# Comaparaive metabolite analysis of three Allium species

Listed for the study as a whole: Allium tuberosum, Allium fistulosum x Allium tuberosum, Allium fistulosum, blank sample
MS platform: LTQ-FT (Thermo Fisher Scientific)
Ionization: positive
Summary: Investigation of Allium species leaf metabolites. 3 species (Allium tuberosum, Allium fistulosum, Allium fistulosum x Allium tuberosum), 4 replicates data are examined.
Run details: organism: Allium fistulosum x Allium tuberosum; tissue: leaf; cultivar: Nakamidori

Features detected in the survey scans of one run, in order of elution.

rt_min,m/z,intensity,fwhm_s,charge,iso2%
52.03,718.427,2.0e4,35,-,-
52.05,776.237,1.1e5,189,-,-
52.05,644.209,2.3e4,76,-,-
52.05,1147.337,1.6e4,45,-,-
52.08,628.209,1.8e4,27,-,-
52.11,960.602,5.4e4,17,1,-
52.11,381.037,4.9e4,48,-,-
52.11,371.102,2.7e4,20,-,-
52.11,311.996,2.0e4,66,-,-
52.11,352.322,1.9e4,12,-,-
52.11,769.571,1.8e4,20,-,-
52.11,812.426,1.7e4,11,-,-
52.11,374.304,1.7e4,20,-,-
52.14,610.307,1.9e4,84,-,-
52.16,790.252,5.7e4,90,-,-
52.16,1074.315,2.8e4,71,-,-
52.16,1124.726,2.6e4,69,-,-
52.19,798.167,3.1e4,34,-,-
52.19,716.572,2.6e4,29,-,-
52.19,553.598,2.1e4,18,-,-
52.19,555.168,1.7e4,55,-,-
52.19,609.241,1.5e4,29,-,-
52.22,1123.648,9.1e4,148,-,-
52.22,723.147,3.7e4,89,-,-
52.22,813.377,3.1e4,40,-,-
52.22,873.184,2.7e4,48,-,-
52.22,555.185,2.4e4,129,-,-
52.22,1125.654,2.4e4,77,-,-
52.22,557.174,1.8e4,22,-,-
52.25,401.285,7.4e4,14,1,-
52.25,419.296,3.1e4,12,-,-
52.25,946.208,3.1e4,50,1,-
52.25,998.297,2.7e4,85,-,-
52.25,1022.226,1.6e4,43,-,-
52.28,617.423,4.1e4,27,-,-
52.28,866.269,2.1e4,52,-,-
52.28,810.437,1.8e4,34,1,-
52.31,797.167,5.2e4,71,-,-
52.31,1093.246,4.9e4,53,1,-
52.31,939.293,2.3e4,62,-,-
52.31,1089.330,2.0e4,58,-,-
52.31,1168.267,1.7e4,42,1,-
52.33,1072.316,3.4e4,100,1,-
52.33,999.297,2.4e4,61,-,-
52.33,630.204,2.2e4,50,-,-
52.33,888.398,1.6e4,10,-,-
52.33,725.143,1.6e4,15,-,-
52.33,814.376,1.6e4,30,-,-
52.36,716.233,8.7e4,139,-,-
52.36,871.187,4.2e4,65,1,-
52.36,739.357,3.6e4,74,1,-
52.36,649.127,3.2e4,82,-,-
52.36,609.523,3.0e4,22,-,-
52.36,702.202,2.8e4,137,-,-
52.36,829.513,2.2e4,12,-,-
52.36,799.164,2.1e4,56,-,-
52.36,537.160,1.7e4,45,-,-
52.36,887.397,1.6e4,19,-,-
52.36,595.157,1.5e4,15,-,-
52.36,1079.271,1.5e4,30,-,-
52.39,791.252,3.1e4,68,-,-
52.39,623.503,2.8e4,21,1,-
52.39,1019.226,2.5e4,48,1,85
52.39,824.557,2.1e4,24,-,-
52.42,628.185,2.6e4,29,-,-
52.42,1167.267,1.7e4,27,-,-
52.42,1495.669,1.5e4,25,-,-
52.45,1095.245,4.7e4,50,1,-
52.45,945.207,4.2e4,64,-,-
52.45,554.169,3.6e4,89,-,-
52.45,371.102,3.1e4,32,1,-
52.45,470.359,2.4e4,30,-,-
52.45,705.213,2.4e4,140,-,-
52.45,1078.272,1.8e4,27,-,-
52.48,792.249,2.5e4,95,-,-
52.48,700.539,1.6e4,12,-,-
52.50,718.230,2.9e4,97,1,-
52.50,584.427,1.7e4,20,-,-
52.53,865.273,2.9e4,77,-,-
52.53,962.594,2.4e4,25,-,-
52.53,940.290,1.7e4,63,-,-
52.53,1023.565,1.7e4,15,-,-
52.56,1086.332,4.1e4,70,1,-
52.56,1012.313,2.5e4,68,-,-
52.59,308.001,3.8e4,29,-,-
52.59,1279.722,2.1e4,18,2,-
52.59,1140.701,2.0e4,101,-,-
52.59,999.565,2.0e4,16,-,-
52.59,1010.667,1.9e4,13,-,-
52.62,489.281,5.1e4,24,-,-
52.62,816.990,2.6e4,77,-,-
52.62,391.285,1.8e4,13,-,-
52.62,1075.313,1.7e4,47,-,-
52.62,818.988,1.7e4,22,-,-
52.65,956.636,1.2e5,25,1,19
52.65,616.504,6.8e4,22,-,-
52.65,970.651,4.3e4,20,1,-
52.65,619.439,3.7e4,13,-,-
52.65,601.427,3.3e4,15,-,-
52.65,1088.331,2.8e4,62,-,-
